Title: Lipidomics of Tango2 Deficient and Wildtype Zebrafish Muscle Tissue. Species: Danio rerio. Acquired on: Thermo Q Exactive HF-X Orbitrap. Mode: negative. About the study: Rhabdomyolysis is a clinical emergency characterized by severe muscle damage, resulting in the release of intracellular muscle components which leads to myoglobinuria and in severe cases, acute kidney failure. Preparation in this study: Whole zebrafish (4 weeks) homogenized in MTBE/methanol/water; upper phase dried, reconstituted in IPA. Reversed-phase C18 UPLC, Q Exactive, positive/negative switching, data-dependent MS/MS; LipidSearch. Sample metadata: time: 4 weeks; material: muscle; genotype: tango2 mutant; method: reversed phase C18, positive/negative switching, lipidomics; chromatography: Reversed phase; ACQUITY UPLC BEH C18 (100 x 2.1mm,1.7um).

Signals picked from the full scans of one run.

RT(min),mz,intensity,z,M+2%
15.38,358.9939,2.9e5,-,-
15.40,1406.0057,7.7e5,-,-
15.40,434.0258,5.1e5,-,-
15.40,1444.0300,4.0e5,-,-
15.40,1495.9663,3.9e5,-,-
15.40,886.5548,2.6e5,-,-
15.43,863.6310,5.6e5,-,-
15.43,746.7873,4.9e5,-,-
15.43,718.4929,3.2e5,-,-
15.43,246.9995,3.0e5,-,-
15.45,201.8020,1.9e6,-,-
15.45,1012.0462,9.1e5,1,-
15.45,612.0396,4.4e5,-,-
15.45,1418.0117,4.2e5,-,-
15.45,1027.8669,3.3e5,-,-
15.45,745.5620,2.7e5,-,-
15.47,531.7988,6.5e5,-,-
15.47,760.8006,3.8e5,-,-
15.47,867.0859,3.3e5,-,-
15.47,533.7992,3.2e5,-,-
15.49,1432.0257,7.0e5,-,-
15.49,805.5820,6.0e5,-,-
15.49,907.1918,3.1e5,-,-
15.49,1507.0404,3.1e5,-,-
15.52,705.4862,7.6e5,-,-
15.52,1075.0772,5.2e5,-,-
15.52,733.4835,3.5e5,-,-
15.52,1439.9956,3.5e5,-,-
15.52,1496.9701,3.3e5,-,-
15.52,558.0385,3.1e5,-,-
15.54,301.6741,7.0e5,-,-
15.54,823.0744,3.8e5,-,-
15.54,1423.9667,3.2e5,-,-
15.54,909.1488,3.2e5,-,-
15.54,1003.2795,2.8e5,-,-
15.54,719.5004,2.8e5,-,-
15.56,862.6222,2.2e6,-,-
15.56,883.5383,4.0e5,-,-
15.56,735.5841,2.9e5,-,-
15.58,321.8139,4.8e5,-,-
15.58,1433.0308,4.4e5,-,-
15.58,299.9190,4.3e5,-,-
15.60,792.5553,5.1e5,-,-
15.60,746.4854,4.6e5,-,-
15.60,540.0371,4.5e5,-,-
15.60,353.2003,2.6e5,-,-
15.63,297.0150,2.6e5,-,-
15.63,877.0881,2.6e5,-,-
15.65,219.8455,1.7e6,-,-
15.65,861.6057,4.5e5,-,-
15.65,631.0476,4.0e5,-,-
15.65,647.0412,3.5e5,-,-
15.65,830.5954,3.4e5,-,-
15.65,246.9995,3.3e5,-,-
15.65,866.1233,3.0e5,-,-
15.65,248.9956,2.9e5,-,-
15.67,301.6882,5.8e5,-,-
15.67,832.6100,4.8e5,-,-
15.67,417.0325,2.9e5,-,-
15.69,729.4884,4.8e5,-,-
15.69,323.0125,3.0e5,-,-
15.69,519.0251,2.9e5,-,-
15.69,435.0079,2.8e5,-,-
15.69,412.0115,2.6e5,-,-
15.72,341.0030,4.2e5,-,-
15.72,415.0170,4.0e5,-,-
15.72,511.0374,3.3e5,-,-
15.72,706.4894,3.1e5,-,-
15.72,693.4512,2.8e5,-,-
15.72,303.0060,2.7e5,-,-
15.74,793.0648,3.7e5,-,-
15.74,600.0547,2.7e5,-,-
15.76,218.8599,7.0e5,-,-
15.76,1487.1720,5.8e5,-,-
15.76,878.0789,4.8e5,-,-
15.76,558.0391,2.9e5,-,-
15.78,1483.0501,3.7e5,-,-
15.78,1486.1688,3.2e5,-,-
15.80,787.8310,7.9e5,-,-
15.80,232.9317,4.5e5,-,-
15.80,1504.0233,4.4e5,-,-
15.80,733.4838,3.4e5,-,-
15.80,679.4728,2.9e5,-,-
15.83,1054.0898,1.0e6,1,-
15.83,341.1087,2.6e5,-,-
15.85,718.4926,3.7e5,-,-
15.85,702.5157,3.0e5,-,-
15.85,1365.9777,3.0e5,-,-
15.87,788.8330,5.5e5,-,-
15.87,773.8158,3.9e5,-,-
15.87,361.0088,2.8e5,-,-
15.90,861.6270,4.4e5,-,-
15.90,491.0487,4.4e5,-,-
15.90,1446.9518,3.5e5,-,-
15.90,883.5381,2.8e5,-,-
15.90,730.4922,2.7e5,-,-
15.92,218.8507,6.1e5,-,-
15.92,720.4702,6.1e5,-,-
15.92,533.7991,4.0e5,-,-
15.92,228.9894,2.9e5,-,-
15.92,365.0028,2.7e5,-,-
15.92,401.0210,2.6e5,-,-
15.94,673.4838,4.5e5,-,-
15.94,792.4713,3.4e5,-,-
15.94,547.0215,3.3e5,-,-
15.94,734.4880,2.6e5,-,-
15.94,282.9999,2.6e5,-,-
15.96,801.8445,6.4e5,-,-
15.96,743.4682,4.5e5,-,-
15.96,680.0284,4.2e5,-,-
15.98,385.0088,3.2e5,-,-
15.98,1470.9507,3.2e5,-,-
15.98,554.8409,3.1e5,-,-
15.98,381.0150,2.7e5,-,-
16.01,843.8942,6.1e5,-,-
16.03,610.0372,3.8e5,-,-
16.03,435.0076,2.7e5,-,-
16.05,319.8170,5.9e5,-,-
16.05,719.5018,3.5e5,-,-
16.07,802.8483,4.3e5,-,-
16.07,1003.2785,4.1e5,-,-
16.07,375.0056,2.6e5,-,-
16.10,561.0518,4.3e5,-,-
16.10,248.9956,3.2e5,-,-
16.10,677.4569,2.8e5,-,-
16.14,341.0027,4.2e5,-,-
16.14,395.0106,3.3e5,-,-
16.14,261.7751,3.1e5,-,-
16.16,218.8569,1.2e6,-,-
16.16,863.6325,5.0e5,-,-
16.16,539.0313,4.3e5,-,-
16.18,207.1387,5.3e5,-,-
16.18,248.9732,2.9e5,-,-
16.21,248.9219,2.7e5,-,-
16.23,1096.1351,6.1e5,1,-
16.23,1445.9482,3.1e5,-,-
16.25,862.6343,1.3e6,-,-
16.25,1554.2290,1.1e6,1,61
16.25,695.4668,5.4e5,-,-
16.25,1075.0768,5.1e5,-,-
16.25,867.0856,4.5e5,-,-
16.25,923.1634,3.8e5,-,-
16.25,412.0115,2.9e5,-,-
16.27,249.9780,4.4e5,-,-
16.27,365.0030,3.0e5,-,-
16.30,830.8825,4.1e5,-,-
16.30,816.8665,3.2e5,-,-
16.30,361.0087,2.8e5,-,-
16.30,324.9899,2.8e5,-,-
16.32,862.5281,5.0e5,-,-
16.32,746.4857,4.6e5,-,-
16.32,223.0281,3.4e5,-,-
16.32,589.0284,3.1e5,-,-
16.32,344.9960,2.7e5,-,-
16.34,1365.9801,4.1e5,-,-
16.34,815.8634,3.6e5,-,-
16.34,558.0388,3.0e5,-,-
16.34,488.1868,3.0e5,-,-
16.34,423.0064,2.9e5,-,-
16.36,536.7943,5.0e5,-,-
16.36,792.4717,3.1e5,-,-
16.38,791.5467,3.6e5,-,-
16.38,1028.8707,3.2e5,-,-
16.41,829.8786,7.5e5,-,-
16.41,320.9963,3.8e5,-,-
16.41,216.9888,2.9e5,-,-
16.41,1003.2787,2.9e5,-,-
16.41,838.5576,2.7e5,-,-
16.43,722.4854,5.1e5,-,-
16.43,823.0744,4.3e5,-,-
16.43,861.6302,3.9e5,-,-
16.43,390.8706,3.2e5,-,-
16.45,539.7881,1.2e6,-,-
16.45,300.9911,2.7e5,-,-
16.45,671.4673,2.7e5,-,-
16.47,885.9416,5.0e5,-,-
16.50,535.7940,1.2e6,-,-
16.50,553.8405,9.1e5,-,-
16.50,323.0125,2.7e5,-,-
16.52,862.5854,1.4e6,-,-
16.54,218.8539,1.0e6,-,-
16.56,599.0499,3.8e5,-,-
16.58,864.5286,7.5e5,-,-
16.58,1365.9791,3.3e5,-,-
16.58,303.0059,2.6e5,-,-
16.61,218.8618,6.8e5,-,-
16.61,864.5109,4.9e5,-,-
16.61,707.5010,4.6e5,-,-
16.61,889.0692,2.7e5,-,-
16.63,863.5889,4.9e5,-,-
16.63,532.7993,3.9e5,-,-
16.65,861.6105,4.5e5,-,-
16.65,373.0095,3.0e5,-,-
16.67,1138.1842,4.2e5,1,-
16.70,537.7937,3.9e5,-,-
16.70,809.0993,3.7e5,-,-
16.70,923.1638,3.0e5,-,-
16.70,301.6688,2.6e5,-,-
16.72,1028.8702,4.0e5,-,-
16.72,725.6428,3.8e5,-,-
